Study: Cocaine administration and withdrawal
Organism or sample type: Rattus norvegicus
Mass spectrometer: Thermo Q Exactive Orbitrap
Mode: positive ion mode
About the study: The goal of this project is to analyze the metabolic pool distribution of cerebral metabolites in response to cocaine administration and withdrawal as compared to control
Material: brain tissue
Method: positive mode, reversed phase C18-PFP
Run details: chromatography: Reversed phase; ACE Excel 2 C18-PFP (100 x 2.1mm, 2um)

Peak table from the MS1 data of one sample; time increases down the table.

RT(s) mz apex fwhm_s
178 658.5 2.9e4 3
178 837.1 2.8e4 7
178 520.2 2.7e4 7
178 943.7 2.7e4 5
178 773.4 2.6e4 7
178 614.1 9.2e4 4
178 142.1 9.2e4 2
178 601.3 8.3e4 5
178 734.6 7.8e4 4
178 814.1 7.5e4 2
178 643.8 7.3e4 5
178 686.7 7.1e4 4
178 724.9 5.0e4 5
178 437.4 4.9e4 2
178 860.9 4.8e4 2
178 786.7 4.4e4 4
178 588.3 4.3e4 2
178 672.1 4.2e4 3
178 926.7 3.9e4 3
178 928.1 3.4e4 2
178 870.4 3.2e4 3
178 835.0 3.0e4 5
178 948.4 3.0e4 4
178 715.3 3.0e4 8
178 896.4 2.9e4 3
178 784.5 2.7e4 3
178 917.3 2.7e4 4
178 979.5 2.6e4 7
178 644.6 1.0e5 2
178 817.0 8.5e4 5
178 651.2 7.0e4 2
178 591.6 6.3e4 2
178 696.6 5.1e4 5
178 659.3 4.6e4 4
178 664.9 4.3e4 3
178 664.1 4.1e4 3
178 671.3 3.8e4 5
178 832.6 3.8e4 6
178 806.1 3.7e4 3
178 736.6 3.4e4 6
178 816.0 3.4e4 2
178 940.9 3.2e4 5
178 853.1 3.2e4 2
178 743.4 3.1e4 2
178 619.6 3.0e4 7
178 886.5 2.8e4 9
178 575.8 2.6e4 2
178 955.4 2.6e4 5
179 651.8 8.0e4 4
179 812.0 7.5e4 6
179 610.3 7.4e4 3
179 843.0 7.4e4 6
179 605.1 6.0e4 2
179 816.3 5.6e4 6
179 666.6 5.3e4 5
179 210.0 4.9e4 23
179 445.0 4.6e4 2
179 730.4 4.6e4 2
179 667.1 4.6e4 4
179 857.9 4.5e4 3
179 667.8 4.3e4 2
179 749.5 4.1e4 2
179 869.1 3.9e4 4
179 846.2 3.7e4 3
179 871.0 3.4e4 5
179 623.7 3.3e4 4
179 712.4 2.9e4 3
179 250.1 2.8e4 3
179 829.8 2.7e4 5
179 723.7 1.0e5 3
179 696.1 7.6e4 3
179 663.4 5.1e4 5
179 582.2 5.1e4 3
179 808.8 5.0e4 2
179 727.3 4.7e4 4
179 579.6 4.5e4 2
179 755.1 3.9e4 5
179 868.3 3.6e4 3
179 722.1 7.8e4 2
179 815.0 4.7e4 5
179 645.6 4.2e4 4
179 468.9 3.9e4 5
179 545.3 3.2e4 3
179 707.0 2.7e4 4
180 729.2 1.1e5 3
180 800.8 8.5e4 2
180 637.4 5.9e4 4
180 654.7 5.3e4 2
180 711.5 5.2e4 3
180 688.8 4.7e4 8
180 650.8 4.6e4 4
180 681.9 4.3e4 5
180 815.3 4.3e4 4
180 848.5 4.0e4 4
180 865.4 3.3e4 2
180 852.7 2.7e4 4
180 605.6 5.9e4 4
180 813.3 5.5e4 4
180 559.4 4.7e4 4
180 625.6 4.1e4 2
180 819.2 4.0e4 1
180 262.1 3.3e4 2
181 609.2 1.1e5 5
181 611.5 8.1e4 3
181 971.6 7.7e4 4
181 583.4 6.4e4 3
181 841.3 6.0e4 2
181 634.9 5.6e4 4
181 691.7 4.3e4 6
181 624.9 4.0e4 6
181 657.3 3.4e4 3
181 620.9 3.3e4 3
181 574.5 3.1e4 2
181 699.4 3.0e4 4
181 838.3 3.0e4 4
181 745.1 2.9e4 5
181 684.6 1.2e5 2
181 279.2 8.9e4 2
181 543.3 7.9e4 5
181 617.9 7.7e4 2
181 280.2 6.1e4 2
181 802.1 5.7e4 3
181 623.4 5.2e4 3
181 631.0 5.0e4 4
181 673.7 4.7e4 3
181 710.5 4.6e4 6
181 859.8 4.5e4 3
181 826.7 4.1e4 4
181 655.8 3.7e4 4
181 513.3 3.0e4 4
181 626.8 2.8e4 2
181 796.1 2.7e4 4
181 984.0 2.7e4 4
181 796.9 2.7e4 11
181 601.8 8.5e4 4
181 216.1 8.4e4 2
181 598.0 7.7e4 3
181 814.4 4.6e4 2
181 797.5 3.8e4 3
181 569.2 3.7e4 2
181 571.2 3.2e4 3
181 848.0 2.7e4 6
181 899.4 2.7e4 2
182 692.6 5.4e4 2
182 628.8 4.6e4 4
182 657.8 4.0e4 2
182 808.1 2.8e4 3
182 317.2 2.6e4 2
182 695.9 2.6e4 3
182 840.5 2.6e4 5
182 678.7 1.2e5 2
182 704.9 4.6e4 4
182 916.8 3.1e4 2
182 751.3 3.1e4 2
182 462.4 3.0e4 2
182 782.6 2.9e4 4
182 554.5 2.8e4 2
182 553.5 2.6e4 6
183 346.2 9.1e4 2
183 898.1 7.1e4 2
183 347.3 7.0e4 2
183 854.3 4.6e4 3
183 225.2 3.8e4 2
183 576.5 3.7e4 2
183 703.0 3.7e4 7
183 781.6 3.1e4 8
183 727.9 3.0e4 4
183 764.7 3.0e4 7
183 837.2 2.8e4 6
183 594.1 2.7e4 5
183 694.7 2.7e4 3
183 765.8 2.7e4 4
183 229.1 2.6e4 4
183 958.5 7.0e4 4
183 211.2 6.9e4 4
183 713.0 5.6e4 2
183 813.8 3.2e4 2
183 829.1 3.1e4 5
183 831.3 2.9e4 5
183 349.2 2.9e4 2
183 273.2 2.9e4 4
183 852.0 2.8e4 7
183 646.6 2.7e4 5
183 99.1 2.7e4 7
183 686.3 2.6e4 7
183 707.7 7.9e4 4
183 897.3 6.0e4 4
183 854.8 5.9e4 3
183 718.8 5.6e4 4
183 719.8 5.5e4 3
183 592.3 5.1e4 4
183 592.9 3.5e4 4
183 274.2 3.2e4 2
183 721.2 3.2e4 5
183 943.5 3.0e4 2
183 678.1 3.0e4 2
183 689.2 2.9e4 3
184 641.4 1.2e5 3
184 548.5 7.5e4 3
184 981.4 7.0e4 4
184 547.5 6.8e4 2
184 776.2 6.4e4 3
184 784.0 5.3e4 2
184 789.2 4.6e4 4
184 780.5 4.6e4 9
184 772.8 4.3e4 4
184 775.2 3.8e4 4
184 627.8 3.1e4 4
184 473.6 2.7e4 2
184 999.6 2.5e4 4
184 588.7 1.0e5 2
184 697.4 4.9e4 2
184 550.4 4.4e4 2
184 676.7 4.0e4 2
184 709.7 3.2e4 2
184 797.9 2.7e4 4
185 95.4 1.2e5 2
185 980.8 1.2e5 2
185 578.5 6.5e4 3
185 649.1 5.5e4 7
185 867.4 4.4e4 4
185 719.4 4.2e4 11
185 332.3 4.2e4 2
185 817.7 4.0e4 2
185 737.9 3.9e4 8
185 124.2 3.0e4 38
185 742.6 6.3e4 5
185 777.4 5.4e4 5
185 821.5 5.4e4 4
185 411.3 3.7e4 2
185 459.3 3.4e4 2
185 749.5 3.3e4 3
185 840.0 2.6e4 6
186 742.0 9.9e4 3
186 348.3 7.3e4 2
186 757.5 6.3e4 3
186 830.2 5.1e4 4
186 802.4 4.0e4 3
186 620.0 4.0e4 3
186 481.4 3.7e4 2
186 810.0 3.2e4 4
186 860.5 3.1e4 5
186 835.2 2.7e4 4
186 873.9 2.6e4 2
186 774.4 9.0e4 6
186 585.9 8.1e4 5
186 536.9 3.1e4 3
186 765.5 2.9e4 10
186 825.4 2.8e4 5
186 352.3 6.3e4 2
186 817.2 5.2e4 2
186 738.4 4.7e4 3
186 802.1 4.6e4 2
186 819.2 4.5e4 3
186 622.7 4.0e4 4
186 753.6 4.0e4 6
186 653.4 3.7e4 5
186 756.7 3.7e4 2
186 866.8 3.3e4 3
186 614.8 3.3e4 2
186 789.7 3.2e4 3
186 94.2 2.8e4 7
186 585.3 2.7e4 4
186 120.2 2.6e4 16
187 976.1 9.9e4 2
187 732.0 7.1e4 4
187 828.4 6.7e4 4
187 763.0 6.6e4 3
187 711.7 4.8e4 3
187 853.6 4.8e4 2
187 651.8 4.4e4 2
187 766.3 4.0e4 3
187 610.8 4.0e4 4
187 683.4 3.4e4 2
187 823.3 3.3e4 4
187 644.7 3.0e4 2
187 642.0 3.0e4 5
187 621.4 2.9e4 5
187 614.2 2.8e4 3
187 613.6 2.5e4 5
187 763.7 7.8e4 4
187 828.9 6.7e4 3
187 815.0 2.8e4 4
188 378.1 1.1e5 2
188 814.5 7.1e4 6
188 161.1 6.3e4 2
188 773.4 5.7e4 5
188 804.8 5.4e4 2
188 809.1 4.4e4 2
188 567.6 4.0e4 3
188 968.5 3.5e4 2
188 779.2 3.3e4 2
188 658.9 3.1e4 5
188 657.8 3.1e4 3
188 826.3 3.0e4 9
188 684.3 9.7e4 2
188 798.7 8.0e4 4
188 659.7 7.6e4 4
188 727.0 7.0e4 2
188 822.5 6.3e4 3
188 565.3 6.2e4 2
188 993.2 5.2e4 3
188 855.3 5.2e4 2
188 636.8 4.6e4 3
188 695.2 4.1e4 4
188 890.8 3.8e4 3
188 836.0 3.5e4 3
188 790.1 3.2e4 4
188 863.4 3.2e4 2
188 663.8 3.2e4 5
188 618.5 3.1e4 4
188 861.0 2.8e4 3
188 832.8 2.7e4 4
188 879.0 2.7e4 3
188 662.5 1.2e5 2
188 171.0 1.2e5 3
188 752.0 1.0e5 4
188 605.9 8.4e4 2
188 649.6 8.4e4 2
188 726.5 7.8e4 4
188 380.1 7.3e4 2
188 348.1 7.0e4 2
188 779.6 6.4e4 5
188 702.2 6.1e4 5
188 155.1 5.2e4 32
188 890.4 5.0e4 3
188 805.4 4.7e4 4
188 533.1 4.1e4 2
188 793.0 4.0e4 2
188 798.3 4.0e4 2
188 355.1 3.8e4 2
188 564.7 3.6e4 2
188 715.7 3.6e4 4
188 632.6 3.6e4 2
188 827.1 3.5e4 5
188 830.7 3.3e4 4
188 753.0 3.1e4 5
188 921.3 2.9e4 4
188 682.6 2.8e4 2
188 865.7 2.7e4 4
188 783.0 2.7e4 7
188 820.7 2.7e4 6
188 327.2 2.5e4 2
189 454.9 1.0e5 2
189 138.2 9.4e4 2
189 156.1 7.7e4 3
189 448.4 6.4e4 2
189 748.2 5.6e4 5
189 759.5 5.0e4 4
189 648.6 4.7e4 2
189 931.0 4.1e4 6
189 641.2 4.1e4 3
189 774.0 3.6e4 2
189 943.3 3.1e4 3
189 283.2 2.8e4 3
189 325.1 2.7e4 4
189 941.1 2.6e4 1
189 842.1 2.6e4 2
189 276.1 2.6e4 3
189 301.2 2.5e4 4
189 771.3 5.9e4 4
189 694.8 5.8e4 4
189 566.6 4.9e4 3
189 848.6 4.3e4 4
189 708.9 4.1e4 2
189 847.5 3.6e4 4
189 506.2 3.3e4 3
189 346.2 3.3e4 2
189 888.1 3.3e4 3
189 660.7 2.9e4 3
189 783.9 2.8e4 3
189 684.9 2.8e4 6
190 716.1 7.8e4 3
190 894.9 6.9e4 3
190 293.2 5.9e4 2
190 188.1 5.9e4 3
190 909.1 4.7e4 3
190 749.3 4.6e4 4
190 778.7 3.6e4 4
190 226.1 3.1e4 2
190 926.5 3.1e4 2
190 889.5 2.9e4 3
190 728.1 2.8e4 10
190 850.4 2.6e4 7
190 304.2 2.5e4 2
190 597.0 4.5e4 2
190 564.1 4.1e4 3
190 959.7 6.3e4 2
190 594.4 5.9e4 3
190 561.6 5.9e4 2
190 582.5 3.1e4 3
190 841.6 3.1e4 3
190 707.6 2.5e4 2
191 720.0 1.1e5 3
191 769.3 9.5e4 2
191 736.4 9.2e4 2
191 982.2 3.7e4 3
191 715.5 2.9e4 5
191 442.2 2.9e4 3
191 759.0 2.6e4 5
